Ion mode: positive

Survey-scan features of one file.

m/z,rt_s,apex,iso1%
663.470,944,1.2e1,-
618.587,945,5.5e1,-
115.963,945,4.2e1,-
508.482,945,3.6e1,-
581.577,945,3.5e1,-
645.601,945,2.4e1,-
544.486,945,2.1e1,-
114.017,945,1.7e1,-
710.634,945,1.2e1,-
764.449,945,1.2e1,-
113.966,945,3.2e1,-
569.565,945,2.9e1,-
535.498,945,2.6e1,-
555.560,945,2.5e1,-
690.666,945,2.2e1,-
608.603,946,5.5e1,-
510.492,946,4.3e1,-
496.479,946,3.9e1,-
514.539,946,2.6e1,-
652.675,946,2.3e1,-
473.356,946,1.5e1,-
596.594,946,5.6e1,-
648.636,946,4.4e1,-
609.599,946,3.7e1,-
523.489,946,2.5e1,-
642.584,946,2.4e1,-
105.954,946,1.6e1,-
588.544,947,5.1e1,-
586.524,947,3.3e1,-
553.542,947,3.0e1,-
286.900,947,2.1e1,-
483.467,947,1.8e1,-
671.613,947,1.3e1,-
442.439,947,1.1e1,-
476.401,947,9.1e0,-
354.190,947,2.5e1,-
525.524,947,2.3e1,-
492.453,947,2.1e1,-
528.536,947,1.9e1,-
657.596,947,1.4e1,-
636.632,948,5.6e1,-
522.504,948,4.7e1,-
397.213,948,4.3e1,-
600.542,948,3.7e1,-
549.510,948,3.4e1,-
660.639,948,3.3e1,-
672.640,948,2.7e1,-
639.659,948,2.6e1,-
532.469,948,2.6e1,-
500.508,948,1.7e1,-
540.535,949,5.1e1,-
644.612,949,3.1e1,-
682.630,949,1.8e1,-
510.494,949,5.8e1,-
601.552,949,2.0e1,-
581.582,950,3.5e1,-
551.533,950,3.2e1,-
115.967,950,2.3e1,-
661.648,950,2.2e1,-
608.591,950,5.7e1,-
534.491,950,4.2e1,-
284.911,950,3.2e1,-
577.543,950,3.0e1,-
686.635,950,2.8e1,-
453.781,950,2.6e1,-
572.502,950,2.4e1,-
556.452,950,1.2e1,-
928.227,950,1.2e1,-
662.646,951,4.0e1,-
546.490,951,3.5e1,-
692.706,951,1.7e1,-
136.019,951,1.7e1,-
415.291,951,1.3e1,-
574.538,951,4.6e1,-
112.517,951,4.6e1,-
520.481,951,4.2e1,-
650.648,951,4.1e1,-
523.500,951,2.7e1,-
224.991,951,1.2e1,-
562.528,952,5.8e1,-
548.513,952,5.1e1,-
560.516,952,4.4e1,-
624.636,952,3.8e1,-
602.553,952,4.6e1,-
567.570,952,3.9e1,-
660.626,952,3.6e1,-
182.191,952,3.2e1,-
678.682,952,2.8e1,-
482.459,952,2.5e1,-
105.956,952,1.3e1,-
380.336,952,1.2e1,-
616.570,953,4.9e1,-
593.575,953,4.6e1,-
565.543,953,3.8e1,-
614.554,953,3.7e1,-
647.627,953,2.7e1,-
611.606,953,1.8e1,-
927.226,953,1.7e1,-
662.640,953,4.0e1,-
583.590,953,2.9e1,-
656.600,953,2.5e1,-
692.694,953,1.9e1,-
530.456,953,1.8e1,-
464.415,953,1.2e1,-
101.966,953,1.0e1,-
508.480,954,4.1e1,-
628.575,954,3.5e1,-
658.620,954,3.0e1,67
666.695,954,2.0e1,-
492.453,954,1.8e1,-
335.284,954,1.2e1,-
508.475,954,3.7e1,-
539.528,954,2.7e1,-
497.478,954,1.8e1,-
928.243,954,1.7e1,-
618.590,955,5.8e1,-
560.507,955,4.1e1,-
145.959,955,3.4e1,-
649.623,955,3.1e1,-
682.593,955,1.6e1,-
436.351,955,1.3e1,-
579.559,955,5.1e1,-
651.657,955,2.9e1,-
509.480,955,2.4e1,-
615.550,955,2.4e1,-
511.497,955,2.3e1,-
654.584,955,2.1e1,-
102.130,955,1.6e1,-
610.621,956,5.2e1,-
526.528,956,4.5e1,-
534.498,956,4.4e1,-
662.651,956,4.2e1,-
630.594,956,3.7e1,-
165.987,956,2.2e1,-
644.599,956,4.2e1,-
510.500,956,4.2e1,-
591.561,956,3.5e1,-
537.520,956,2.7e1,-
401.290,956,2.3e1,-
927.236,956,1.9e1,-
302.897,956,1.4e1,-
102.091,956,1.4e1,-
553.541,957,3.9e1,-
638.657,957,3.7e1,-
684.626,957,2.2e1,-
138.977,957,2.0e1,-
585.490,957,1.3e1,-
602.549,957,5.0e1,-
636.631,957,4.8e1,-
621.603,957,3.5e1,-
676.676,957,2.6e1,-
637.648,957,2.4e1,-
645.612,957,2.3e1,-
450.387,957,1.2e1,-
574.529,958,4.1e1,55
245.876,958,2.7e1,-
597.608,958,2.6e1,-
357.253,958,2.4e1,-
494.812,958,2.2e1,-
286.903,958,1.6e1,-
710.641,958,1.4e1,-
622.618,958,5.8e1,59
285.302,958,5.2e1,-
555.562,958,3.2e1,-
401.279,958,3.0e1,-
101.504,958,1.9e1,-
186.980,959,3.5e1,-
546.497,959,3.4e1,-
688.665,959,3.1e1,-
547.505,959,2.3e1,-
612.618,959,2.1e1,-
570.454,959,1.6e1,-
486.509,959,1.2e1,-
656.606,959,3.2e1,-
560.515,959,2.9e1,-
512.510,960,4.6e1,-
648.640,960,4.6e1,-
496.479,960,3.6e1,-
551.526,960,3.6e1,-
674.653,960,3.4e1,-
637.628,960,2.9e1,-
182.186,960,2.7e1,-
142.989,960,2.3e1,-
679.682,960,2.0e1,-
100.959,960,1.8e1,-
101.008,960,1.7e1,-
511.505,960,1.6e1,-
701.679,960,1.2e1,-
744.727,960,1.0e1,-
616.565,960,5.0e1,-
146.981,960,4.6e1,-
530.456,960,2.2e1,-
519.464,960,1.8e1,-
544.488,960,1.5e1,-
178.990,960,1.1e1,-
562.525,961,5.8e1,58
638.643,961,4.9e1,-
702.671,961,3.1e1,-
443.325,961,1.5e1,-
624.634,961,4.7e1,-
406.335,961,4.3e1,-
596.598,962,5.2e1,-
666.670,962,2.9e1,-
492.457,962,2.7e1,-
453.776,962,2.6e1,-
549.504,962,2.5e1,-
526.416,962,1.6e1,-
293.283,962,3.6e1,-
537.517,962,3.4e1,-
145.956,962,3.4e1,-
241.887,962,2.7e1,-
715.186,962,2.2e1,-
487.349,962,2.1e1,-
687.662,962,1.3e1,-
146.977,963,4.4e1,-
619.583,963,3.7e1,-
674.649,963,3.0e1,-
521.481,963,2.1e1,-
575.520,963,2.1e1,-
671.616,963,1.7e1,-
141.985,963,4.4e1,-
648.640,963,4.2e1,-
560.509,963,3.6e1,-
341.259,963,1.7e1,-
928.225,963,1.6e1,-
504.460,963,1.5e1,-
646.607,964,4.7e1,-
650.647,964,4.7e1,-
498.492,964,3.5e1,-
600.544,964,3.2e1,-
507.454,964,2.0e1,-
718.725,964,1.7e1,-
719.551,964,1.2e1,-
635.622,964,3.6e1,-
621.603,964,3.0e1,-
313.229,964,2.4e1,-
625.648,964,2.1e1,-
102.096,964,1.1e1,-
607.597,965,4.7e1,-
548.511,965,4.6e1,56
513.516,965,1.6e1,-
171.146,965,1.1e1,-
591.564,966,3.3e1,-
619.600,966,3.2e1,-
385.294,966,2.9e1,-
113.960,966,1.6e1,-
406.323,966,5.8e1,-
577.541,966,3.5e1,-
555.570,966,3.1e1,-
542.563,966,2.6e1,-
102.126,966,2.1e1,-
514.528,966,1.8e1,-
101.006,966,1.4e1,-
622.625,967,5.5e1,51
536.521,967,5.1e1,49
579.564,967,4.1e1,-
664.675,967,3.7e1,-
313.240,967,2.4e1,-
647.629,967,2.3e1,-
142.988,967,2.1e1,-
105.960,967,1.2e1,-
616.571,967,4.8e1,-
638.641,967,4.3e1,-
586.517,967,3.7e1,-
569.575,967,2.9e1,-
539.539,967,2.8e1,-
704.680,967,2.1e1,-
505.443,967,1.9e1,-
391.278,967,1.7e1,-
551.533,968,3.5e1,-
662.649,968,4.5e1,-
140.992,968,3.9e1,-
675.654,968,2.2e1,-
136.024,968,2.1e1,-
470.470,968,1.4e1,-
530.443,968,1.3e1,-
524.514,969,5.4e1,54
567.552,969,4.2e1,-
587.522,969,2.4e1,-
589.535,969,2.3e1,-
730.713,969,1.6e1,-
928.239,969,1.2e1,-
602.560,969,4.6e1,-
648.629,969,4.6e1,-
616.580,969,4.6e1,-
702.668,969,2.3e1,-
482.463,969,2.2e1,-
518.461,969,2.2e1,-
541.538,969,2.1e1,-
466.425,969,1.9e1,-
531.359,969,1.0e1,-
182.963,970,4.9e1,-
610.614,970,4.8e1,50
593.574,970,4.6e1,-
182.187,970,3.1e1,-
443.328,970,2.1e1,-
384.341,970,1.9e1,-
124.083,970,9.1e0,-
534.486,970,3.9e1,-
183.962,970,1.2e1,-
567.570,971,3.4e1,-
186.979,971,2.8e1,-
556.584,971,2.7e1,-
535.497,971,2.7e1,-
663.666,971,2.7e1,-
470.453,971,1.9e1,-
115.964,971,1.8e1,-
540.549,971,4.6e1,-
605.587,971,3.3e1,-
684.627,971,2.5e1,-
506.465,971,2.3e1,-
677.656,971,1.6e1,-
415.297,971,1.5e1,-
273.161,971,1.5e1,-
658.620,972,4.5e1,-
555.562,972,3.6e1,-
676.662,972,3.5e1,-
633.614,972,3.2e1,-
704.702,972,1.8e1,-
689.646,972,1.3e1,-
624.631,972,5.2e1,-
636.627,972,4.8e1,-
496.484,972,4.1e1,-
581.577,972,4.1e1,-
512.507,972,3.3e1,-
310.307,972,2.9e1,-
647.629,972,2.1e1,-
712.676,972,2.0e1,-
716.691,972,1.7e1,-
673.634,972,1.3e1,-
512.396,972,1.2e1,-
927.216,973,1.9e1,-
102.089,973,1.4e1,-
562.518,973,5.4e1,-
579.563,973,3.9e1,-
680.692,973,2.9e1,-
603.561,973,2.5e1,-
531.384,973,1.7e1,-
530.454,973,1.7e1,-
479.433,973,1.0e1,-
604.582,974,5.8e1,-
567.561,974,3.7e1,-
413.270,974,2.5e1,-
494.466,974,2.4e1,-
217.103,974,2.4e1,-
648.636,974,5.7e1,-
184.985,974,4.9e1,-
401.284,974,3.7e1,-
537.511,974,2.4e1,-
112.516,974,2.1e1,-
284.912,974,1.7e1,-
393.289,974,1.3e1,-
571.464,974,1.2e1,-
113.967,974,9.3e0,-
182.966,975,5.0e1,-
141.957,975,4.7e1,-
672.633,975,3.4e1,-
103.957,975,2.8e1,-
665.657,975,2.2e1,-
501.382,975,1.7e1,-
436.380,975,1.3e1,-
143.962,975,4.4e1,-
638.645,975,3.7e1,-
600.548,975,3.1e1,-
577.548,975,3.1e1,-
690.684,975,2.7e1,-
718.696,975,2.4e1,-
675.635,975,2.3e1,-
653.659,975,1.8e1,-
607.598,976,4.5e1,-
589.544,976,2.8e1,-
678.686,976,2.6e1,-
573.495,976,1.5e1,-
380.339,976,1.5e1,-
688.669,976,2.9e1,-
619.589,976,2.9e1,-
505.437,976,1.7e1,-
494.808,976,1.6e1,-
512.514,977,3.2e1,-
555.557,977,3.2e1,-
666.704,977,2.9e1,-
652.670,977,2.7e1,-
525.520,977,2.3e1,-
415.290,977,2.1e1,-
371.277,977,1.7e1,-
509.474,977,2.3e1,-
601.532,977,1.7e1,-
619.425,977,1.2e1,-
733.720,977,1.2e1,-
515.530,977,1.1e1,-
636.632,978,5.4e1,-
574.532,978,4.3e1,-
560.512,978,4.1e1,-
595.588,978,4.0e1,-
534.490,978,3.5e1,-
597.603,978,2.5e1,-
698.641,978,2.1e1,-
470.468,978,1.5e1,-
613.543,978,1.4e1,-
732.726,978,1.2e1,-
